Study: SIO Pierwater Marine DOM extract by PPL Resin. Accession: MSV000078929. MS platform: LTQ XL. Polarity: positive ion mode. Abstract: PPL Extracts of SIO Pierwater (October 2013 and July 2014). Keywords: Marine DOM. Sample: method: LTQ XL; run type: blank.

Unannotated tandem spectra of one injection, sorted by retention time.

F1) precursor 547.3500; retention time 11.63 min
1. (333.136 6%)
2. (335.246 9%)
3. (363.272 4%)
4. (419.374 20%)
5. (431.425 4%)
6. (443.198 4%)
7. (445.268 5%)
8. (459.500 6%)
9. (471.216 20%)
10. (473.376 10%)
11. (474.490 7%)
12. (485.062 11%)
13. (485.910 5%)
14. (487.212 14%)
15. (488.799 62%)
16. (489.481 5%)
17. (503.044 100%)
18. (504.611 6%)
19. (508.787 4%)
20. (509.716 4%)
21. (511.055 11%)
22. (515.303 49%)
23. (516.305 13%)
24. (525.008 4%)
25. (529.358 50%)
26. (530.360 8%)
27. (531.094 6%)
28. (539.161 6%)

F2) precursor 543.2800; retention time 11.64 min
1. (327.249 8%)
2. (331.193 6%)
3. (415.216 20%)
4. (425.400 5%)
5. (429.520 5%)
6. (437.242 6%)
7. (455.423 6%)
8. (466.666 26%)
9. (467.301 25%)
10. (469.417 9%)
11. (471.538 5%)
12. (481.308 23%)
13. (483.191 17%)
14. (484.224 9%)
15. (485.163 18%)
16. (497.180 7%)
17. (498.788 11%)
18. (499.492 21%)
19. (507.418 23%)
20. (510.664 11%)
21. (511.308 83%)
22. (512.364 8%)
23. (513.478 13%)
24. (515.327 10%)
25. (521.029 10%)
26. (525.326 100%)
27. (526.597 13%)
28. (534.376 17%)

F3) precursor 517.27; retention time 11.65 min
1. (303.206 7%)
2. (367.253 7%)
3. (385.376 8%)
4. (389.244 16%)
5. (397.371 9%)
6. (402.927 11%)
7. (415.357 6%)
8. (427.186 12%)
9. (429.296 10%)
10. (441.261 23%)
11. (443.315 12%)
12. (445.132 8%)
13. (455.188 26%)
14. (457.198 18%)
15. (459.097 26%)
16. (468.296 6%)
17. (472.676 24%)
18. (473.300 42%)
19. (479.370 7%)
20. (481.166 11%)
21. (485.300 100%)
22. (486.375 6%)
23. (487.391 5%)
24. (489.261 8%)
25. (495.033 5%)
26. (498.209 12%)
27. (499.280 68%)
28. (500.206 10%)

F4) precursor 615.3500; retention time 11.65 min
1. (331.214 8%)
2. (359.386 8%)
3. (403.191 28%)
4. (411.018 9%)
5. (413.402 9%)
6. (425.436 15%)
7. (469.290 9%)
8. (487.335 31%)
9. (507.444 11%)
10. (527.346 9%)
11. (535.268 9%)
12. (539.374 30%)
13. (540.810 16%)
14. (541.650 8%)
15. (545.732 12%)
16. (555.292 10%)
17. (557.171 21%)
18. (570.211 15%)
19. (571.377 72%)
20. (576.965 29%)
21. (579.424 26%)
22. (583.384 92%)
23. (584.553 10%)
24. (587.490 12%)
25. (590.343 10%)
26. (597.430 100%)
27. (598.292 15%)
28. (606.374 9%)

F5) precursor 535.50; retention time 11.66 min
1. (323.254 10%)
2. (385.213 5%)
3. (407.377 19%)
4. (415.249 5%)
5. (421.172 7%)
6. (431.391 11%)
7. (445.193 8%)
8. (447.448 9%)
9. (459.258 13%)
10. (461.253 11%)
11. (463.322 5%)
12. (471.339 7%)
13. (473.335 15%)
14. (475.364 14%)
15. (477.380 10%)
16. (489.248 6%)
17. (491.167 56%)
18. (492.375 12%)
19. (497.007 7%)
20. (499.196 17%)
21. (503.303 100%)
22. (504.326 22%)
23. (505.358 14%)
24. (507.335 8%)
25. (517.333 49%)
26. (518.427 21%)
27. (526.959 7%)
28. (528.738 5%)

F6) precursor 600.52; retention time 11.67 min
1. (345.372 61%)
2. (387.223 13%)
3. (413.350 29%)
4. (414.880 11%)
5. (443.274 10%)
6. (469.443 12%)
7. (472.066 44%)
8. (473.215 100%)
9. (483.276 11%)
10. (485.651 11%)
11. (497.346 11%)
12. (524.342 17%)
13. (525.235 22%)
14. (526.323 10%)
15. (537.633 12%)
16. (538.346 11%)
17. (541.591 23%)
18. (542.570 12%)
19. (555.783 24%)
20. (556.604 26%)
21. (557.389 37%)
22. (562.183 19%)
23. (565.341 29%)
24. (568.334 59%)
25. (569.264 81%)
26. (582.429 40%)
27. (583.492 37%)
28. (590.672 10%)

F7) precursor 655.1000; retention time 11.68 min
1. (414.470 18%)
2. (443.232 26%)
3. (463.341 19%)
4. (467.379 21%)
5. (489.787 16%)
6. (527.358 50%)
7. (552.277 27%)
8. (567.277 16%)
9. (573.471 16%)
10. (578.096 29%)
11. (579.170 44%)
12. (580.317 22%)
13. (581.349 16%)
14. (591.333 16%)
15. (592.603 16%)
16. (593.442 33%)
17. (594.544 36%)
18. (595.382 37%)
19. (597.008 30%)
20. (604.543 17%)
21. (610.603 58%)
22. (611.415 59%)
23. (622.204 92%)
24. (623.315 100%)
25. (624.194 17%)
26. (632.586 16%)
27. (636.293 55%)
28. (637.389 73%)

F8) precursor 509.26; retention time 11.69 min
1. (234.993 6%)
2. (293.185 4%)
3. (307.357 5%)
4. (319.372 4%)
5. (349.244 6%)
6. (355.321 5%)
7. (377.353 5%)
8. (379.284 7%)
9. (381.386 15%)
10. (393.284 5%)
11. (407.420 5%)
12. (421.207 13%)
13. (433.106 14%)
14. (435.305 15%)
15. (447.207 21%)
16. (449.282 25%)
17. (450.739 7%)
18. (463.363 10%)
19. (465.160 40%)
20. (470.919 4%)
21. (473.445 10%)
22. (477.196 100%)
23. (478.102 4%)
24. (479.445 8%)
25. (491.278 45%)
26. (491.995 6%)

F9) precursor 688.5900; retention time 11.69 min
1. (414.360 14%)
2. (431.159 14%)
3. (475.421 11%)
4. (505.286 14%)
5. (527.065 22%)
6. (543.851 16%)
7. (548.453 13%)
8. (561.366 13%)
9. (571.726 13%)
10. (584.457 15%)
11. (600.594 19%)
12. (609.317 14%)
13. (613.453 21%)
14. (615.467 12%)
15. (627.374 14%)
16. (628.514 19%)
17. (629.616 25%)
18. (643.481 21%)
19. (644.364 26%)
20. (645.468 23%)
21. (651.192 29%)
22. (653.330 20%)
23. (656.466 33%)
24. (657.416 100%)
25. (658.813 19%)
26. (670.331 51%)
27. (671.299 64%)
28. (679.945 19%)

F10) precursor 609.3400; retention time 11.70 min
1. (361.444 9%)
2. (395.216 15%)
3. (397.319 8%)
4. (421.315 7%)
5. (423.213 7%)
6. (454.418 9%)
7. (478.147 7%)
8. (480.107 8%)
9. (481.392 20%)
10. (494.605 11%)
11. (521.294 8%)
12. (532.872 19%)
13. (533.724 12%)
14. (535.359 8%)
15. (547.137 25%)
16. (549.119 33%)
17. (550.684 13%)
18. (555.944 12%)
19. (565.158 42%)
20. (565.994 8%)
21. (571.483 9%)
22. (573.429 10%)
23. (577.433 100%)
24. (578.285 11%)
25. (579.361 7%)
26. (591.247 63%)
27. (593.245 15%)
28. (600.235 23%)

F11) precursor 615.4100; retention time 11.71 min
1. (359.404 5%)
2. (401.305 8%)
3. (413.422 5%)
4. (417.339 11%)
5. (425.098 8%)
6. (457.380 5%)
7. (487.195 25%)
8. (501.602 9%)
9. (503.425 14%)
10. (510.369 6%)
11. (511.374 12%)
12. (539.379 30%)
13. (541.527 10%)
14. (542.976 6%)
15. (552.937 13%)
16. (555.288 11%)
17. (556.983 16%)
18. (570.694 15%)
19. (571.373 43%)
20. (577.163 5%)
21. (579.230 5%)
22. (583.306 100%)
23. (584.426 14%)
24. (585.504 5%)
25. (592.972 6%)
26. (597.424 76%)
27. (598.290 8%)
28. (606.686 10%)

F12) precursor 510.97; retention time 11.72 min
1. (283.324 8%)
2. (321.218 10%)
3. (349.199 9%)
4. (367.289 7%)
5. (382.172 9%)
6. (383.368 20%)
7. (397.404 7%)
8. (408.316 7%)
9. (422.467 7%)
10. (423.196 10%)
11. (434.285 6%)
12. (435.251 15%)
13. (437.357 37%)
14. (448.296 14%)
15. (449.246 20%)
16. (450.307 14%)
17. (451.393 23%)
18. (452.880 7%)
19. (461.320 8%)
20. (464.654 9%)
21. (467.323 36%)
22. (474.131 9%)
23. (475.353 19%)
24. (478.283 71%)
25. (479.276 100%)
26. (481.412 11%)
27. (492.274 22%)
28. (493.245 78%)

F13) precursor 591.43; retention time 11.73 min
1. (375.434 6%)
2. (377.086 11%)
3. (378.781 6%)
4. (403.232 6%)
5. (413.484 7%)
6. (417.441 8%)
7. (463.355 19%)
8. (471.181 6%)
9. (475.313 8%)
10. (489.223 6%)
11. (495.067 6%)
12. (503.492 6%)
13. (511.479 6%)
14. (515.373 14%)
15. (517.311 19%)
16. (518.553 7%)
17. (530.825 10%)
18. (531.687 13%)
19. (532.428 7%)
20. (533.258 13%)
21. (547.221 40%)
22. (548.132 10%)
23. (555.410 8%)
24. (559.418 100%)
25. (560.389 19%)
26. (573.260 55%)
27. (574.240 11%)
28. (575.515 19%)

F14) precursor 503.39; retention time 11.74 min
1. (281.217 17%)
2. (311.169 7%)
3. (333.305 4%)
4. (373.286 6%)
5. (375.230 18%)
6. (387.258 5%)
7. (401.295 5%)
8. (406.849 6%)
9. (413.279 7%)
10. (415.269 9%)
11. (416.787 10%)
12. (427.029 17%)
13. (429.264 4%)
14. (439.092 9%)
15. (441.312 16%)
16. (443.307 23%)
17. (445.302 5%)
18. (459.341 40%)
19. (460.412 6%)
20. (465.386 7%)
21. (467.395 8%)
22. (471.210 100%)
23. (472.389 17%)
24. (473.359 5%)
25. (485.249 47%)
26. (486.290 24%)
27. (487.370 6%)
28. (493.734 5%)

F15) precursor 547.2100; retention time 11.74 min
1. (333.179 7%)
2. (387.268 8%)
3. (401.313 9%)
4. (415.406 7%)
5. (419.278 13%)
6. (431.346 7%)
7. (445.174 10%)
8. (459.502 10%)
9. (471.072 12%)
10. (472.482 7%)
11. (473.352 10%)
12. (482.358 7%)
13. (484.432 12%)
14. (485.339 11%)
15. (487.358 23%)
16. (488.990 72%)
17. (497.400 7%)
18. (501.324 7%)
19. (502.469 11%)
20. (503.198 100%)
21. (509.091 6%)
22. (511.393 11%)
23. (514.345 15%)
24. (515.322 92%)
25. (517.320 7%)
26. (528.616 14%)
27. (529.323 62%)
28. (530.438 6%)

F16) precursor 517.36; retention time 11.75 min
1. (305.154 6%)
2. (369.366 4%)
3. (389.366 16%)
4. (397.447 5%)
5. (398.712 4%)
6. (415.280 7%)
7. (429.313 5%)
8. (441.296 16%)
9. (443.402 10%)
10. (449.041 6%)
11. (455.428 10%)
12. (456.317 8%)
13. (457.236 9%)
14. (459.382 11%)
15. (471.353 6%)
16. (473.387 43%)
17. (474.386 4%)
18. (479.455 4%)
19. (481.408 17%)
20. (485.260 100%)
21. (486.240 12%)
22. (499.386 41%)
23. (500.387 13%)

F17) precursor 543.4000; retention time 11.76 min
1. (352.990 11%)
2. (397.380 7%)
3. (407.350 10%)
4. (415.298 29%)
5. (425.288 8%)
6. (429.323 7%)
7. (430.171 9%)
8. (446.291 8%)
9. (454.995 12%)
10. (466.329 20%)
11. (467.174 43%)
12. (469.243 10%)
13. (481.285 51%)
14. (483.268 25%)
15. (484.347 28%)
16. (485.134 14%)
17. (494.323 11%)
18. (499.294 65%)
19. (500.267 17%)
20. (505.291 36%)
21. (507.303 27%)
22. (511.281 100%)
23. (512.208 14%)
24. (513.356 7%)
25. (516.235 9%)
26. (519.693 10%)
27. (525.348 92%)
28. (526.375 32%)

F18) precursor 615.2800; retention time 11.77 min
1. (402.396 7%)
2. (403.319 24%)
3. (413.398 11%)
4. (428.475 6%)
5. (453.435 7%)
6. (487.399 32%)
7. (513.230 16%)
8. (526.633 11%)
9. (539.277 23%)
10. (540.095 7%)
11. (541.182 12%)
12. (550.773 16%)
13. (552.518 8%)
14. (553.318 16%)
15. (555.468 9%)
16. (569.530 7%)
17. (571.116 79%)
18. (577.218 15%)
19. (578.375 9%)
20. (579.363 20%)
21. (582.749 35%)
22. (583.443 100%)
23. (592.830 8%)
24. (594.039 8%)
25. (596.637 25%)
26. (597.481 43%)
27. (598.547 12%)
28. (599.578 7%)

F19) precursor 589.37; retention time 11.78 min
1. (319.190 8%)
2. (344.350 8%)
3. (362.376 15%)
4. (373.198 7%)
5. (377.121 22%)
6. (425.344 10%)
7. (461.432 30%)
8. (475.583 13%)
9. (476.924 17%)
10. (487.180 7%)
11. (489.298 9%)
12. (492.670 9%)
13. (501.303 12%)
14. (513.241 36%)
15. (515.530 10%)
16. (525.236 9%)
17. (526.807 10%)
18. (528.502 9%)
19. (529.438 20%)
20. (530.643 23%)
21. (544.690 20%)
22. (545.388 35%)
23. (553.214 20%)
24. (557.338 100%)
25. (558.552 23%)
26. (570.348 18%)
27. (571.400 57%)
28. (572.539 20%)

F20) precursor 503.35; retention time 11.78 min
1. (281.173 10%)
2. (291.295 4%)
3. (298.736 6%)
4. (326.188 4%)
5. (329.205 6%)
6. (375.192 26%)
7. (415.214 8%)
8. (416.241 8%)
9. (423.270 5%)
10. (427.206 18%)
11. (428.303 6%)
12. (429.309 6%)
13. (431.205 7%)
14. (441.360 13%)
15. (443.046 13%)
16. (444.059 4%)
17. (445.115 8%)
18. (459.359 42%)
19. (460.235 6%)
20. (465.391 6%)
21. (467.338 13%)
22. (471.278 100%)
23. (472.305 9%)
24. (473.488 9%)
25. (475.172 5%)
26. (485.274 54%)
27. (486.447 17%)
28. (494.160 6%)

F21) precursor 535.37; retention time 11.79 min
1. (323.376 5%)
2. (343.174 6%)
3. (363.241 8%)
4. (389.242 7%)
5. (405.326 6%)
6. (407.176 30%)
7. (431.223 13%)
8. (433.144 6%)
9. (435.409 5%)
10. (437.290 6%)
11. (445.322 6%)
12. (447.288 12%)
13. (459.223 31%)
14. (461.432 19%)
15. (462.316 6%)
16. (463.229 9%)
17. (473.393 18%)
18. (475.314 39%)
19. (477.305 6%)
20. (489.309 6%)
21. (491.206 56%)
22. (496.737 8%)
23. (499.288 24%)
24. (503.293 100%)
25. (504.319 17%)
26. (507.334 12%)
27. (517.314 58%)
28. (518.222 14%)

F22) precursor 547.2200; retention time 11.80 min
1. (333.340 8%)
2. (335.147 9%)
3. (344.139 5%)
4. (387.253 9%)
5. (413.208 11%)
6. (419.353 15%)
7. (429.167 5%)
8. (430.836 5%)
9. (461.547 5%)
10. (470.968 24%)
11. (473.255 9%)
12. (475.289 7%)
13. (485.272 21%)
14. (487.234 11%)
15. (488.946 91%)
16. (491.979 5%)
17. (501.344 6%)
18. (502.964 100%)
19. (503.834 9%)
20. (509.502 5%)
21. (511.354 9%)
22. (514.534 31%)
23. (515.412 78%)
24. (517.420 8%)
25. (528.801 14%)
26. (529.462 40%)
27. (530.475 6%)
28. (531.672 7%)

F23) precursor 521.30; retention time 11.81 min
1. (235.012 6%)
2. (309.385 6%)
3. (375.354 7%)
4. (393.315 5%)
5. (401.291 5%)
6. (407.219 7%)
7. (417.410 6%)
8. (425.054 6%)
9. (433.248 9%)
10. (435.291 5%)
11. (445.280 18%)
12. (447.277 12%)
13. (449.318 5%)
14. (457.245 6%)
15. (459.400 11%)
16. (461.424 29%)
17. (463.326 8%)
18. (477.217 27%)
19. (478.478 5%)
20. (483.144 8%)
21. (485.333 15%)
22. (489.208 100%)
23. (490.316 6%)
24. (494.446 5%)
25. (502.661 8%)
26. (503.462 48%)
27. (504.535 13%)
28. (512.767 5%)

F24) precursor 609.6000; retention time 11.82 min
1. (355.035 7%)
2. (393.248 8%)
3. (395.200 12%)
4. (397.229 13%)
5. (413.297 16%)
6. (419.296 8%)
7. (447.251 10%)
8. (449.334 9%)
9. (481.321 16%)
10. (507.371 10%)
11. (515.355 12%)
12. (533.202 30%)
13. (535.470 11%)
14. (545.537 8%)
15. (547.421 9%)
16. (548.572 11%)
17. (549.423 10%)
18. (550.389 13%)
19. (565.420 44%)
20. (566.409 14%)
21. (571.357 24%)
22. (573.196 21%)
23. (577.403 100%)
24. (578.385 23%)
25. (579.704 12%)
26. (587.038 9%)
27. (591.235 62%)
28. (592.412 22%)

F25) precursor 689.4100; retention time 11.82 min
1. (499.394 23%)
2. (527.302 25%)
3. (545.513 14%)
4. (561.419 43%)
5. (579.201 15%)
6. (583.675 13%)
7. (593.760 13%)
8. (601.279 19%)
9. (613.292 38%)
10. (615.505 20%)
11. (625.598 30%)
12. (627.394 21%)
13. (629.277 35%)
14. (630.815 30%)
15. (634.839 16%)
16. (635.914 16%)
17. (644.821 64%)
18. (650.961 39%)
19. (653.463 14%)
20. (656.495 18%)
21. (657.473 100%)
22. (658.413 28%)
23. (659.673 15%)
24. (667.638 13%)
25. (670.816 26%)
26. (671.439 55%)
27. (672.837 49%)
28. (680.166 27%)

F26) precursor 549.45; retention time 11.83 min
1. (303.251 5%)
2. (337.213 8%)
3. (417.250 6%)
4. (421.429 9%)
5. (447.350 9%)
6. (448.860 10%)
7. (459.199 7%)
8. (461.248 14%)
9. (471.294 7%)
10. (473.197 19%)
11. (475.319 17%)
12. (476.427 6%)
13. (477.439 6%)
14. (485.014 6%)
15. (487.320 16%)
16. (489.355 17%)
17. (490.784 43%)
18. (499.448 7%)
19. (504.499 9%)
20. (505.212 88%)
21. (511.140 8%)
22. (513.371 24%)
23. (517.289 100%)
24. (518.321 23%)
25. (519.375 8%)
26. (531.269 71%)
27. (532.287 22%)
28. (533.691 9%)

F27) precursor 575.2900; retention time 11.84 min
1. (245.036 6%)
2. (319.292 5%)
3. (363.319 7%)
4. (375.374 7%)
5. (417.239 7%)
6. (427.292 5%)
7. (447.355 17%)
8. (455.304 8%)
9. (472.910 5%)
10. (485.220 8%)
11. (487.289 10%)
12. (495.591 7%)
13. (499.341 16%)
14. (501.266 9%)
15. (513.129 17%)
16. (515.482 12%)
17. (516.332 6%)
18. (517.373 15%)
19. (530.753 9%)
20. (531.407 33%)
21. (532.382 5%)
22. (537.095 11%)
23. (539.465 10%)
24. (543.222 100%)
25. (545.319 5%)
26. (547.438 6%)
27. (557.274 48%)
28. (558.514 6%)

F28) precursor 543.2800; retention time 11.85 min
1. (329.283 11%)
2. (397.170 7%)
3. (413.260 10%)
4. (415.301 11%)
5. (435.217 5%)
6. (439.380 6%)
7. (451.365 6%)
8. (455.270 15%)
9. (467.041 39%)
10. (469.343 15%)
11. (471.289 9%)
12. (479.109 9%)
13. (481.352 17%)
14. (483.293 30%)
15. (493.223 8%)
16. (497.258 13%)
17. (499.389 48%)
18. (504.917 5%)
19. (507.177 19%)
20. (510.622 13%)
21. (511.313 84%)
22. (513.297 17%)
23. (515.345 6%)
24. (521.144 6%)
25. (525.268 100%)
26. (526.373 21%)
27. (527.822 6%)
28. (533.887 9%)

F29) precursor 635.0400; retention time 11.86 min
1. (418.993 15%)
2. (420.326 14%)
3. (421.291 12%)
4. (423.255 16%)
5. (449.231 13%)
6. (461.169 12%)
7. (505.296 14%)
8. (507.364 24%)
9. (546.925 20%)
10. (558.325 17%)
11. (559.505 12%)
12. (563.564 11%)
13. (571.303 19%)
14. (573.651 12%)
15. (574.516 19%)
16. (575.558 15%)
17. (577.390 17%)
18. (590.254 23%)
19. (591.333 38%)
20. (596.265 14%)
21. (596.995 12%)
22. (599.231 25%)
23. (602.431 52%)
24. (603.392 88%)
25. (616.412 50%)
26. (617.406 100%)
27. (618.529 30%)
28. (619.478 24%)

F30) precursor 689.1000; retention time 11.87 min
1. (431.204 26%)
2. (445.082 26%)
3. (475.291 30%)
4. (477.422 30%)
5. (529.388 30%)
6. (560.258 27%)
7. (561.167 41%)
8. (601.143 28%)
9. (612.279 25%)
10. (613.105 36%)
11. (614.714 22%)
12. (624.496 33%)
13. (626.675 29%)
14. (627.705 26%)
15. (628.560 23%)
16. (630.880 50%)
17. (635.529 25%)
18. (643.786 36%)
19. (644.771 48%)
20. (645.500 36%)
21. (650.527 76%)
22. (653.524 25%)
23. (656.335 99%)
24. (657.463 100%)
25. (670.462 75%)
26. (671.413 100%)
27. (673.397 23%)
28. (680.514 43%)
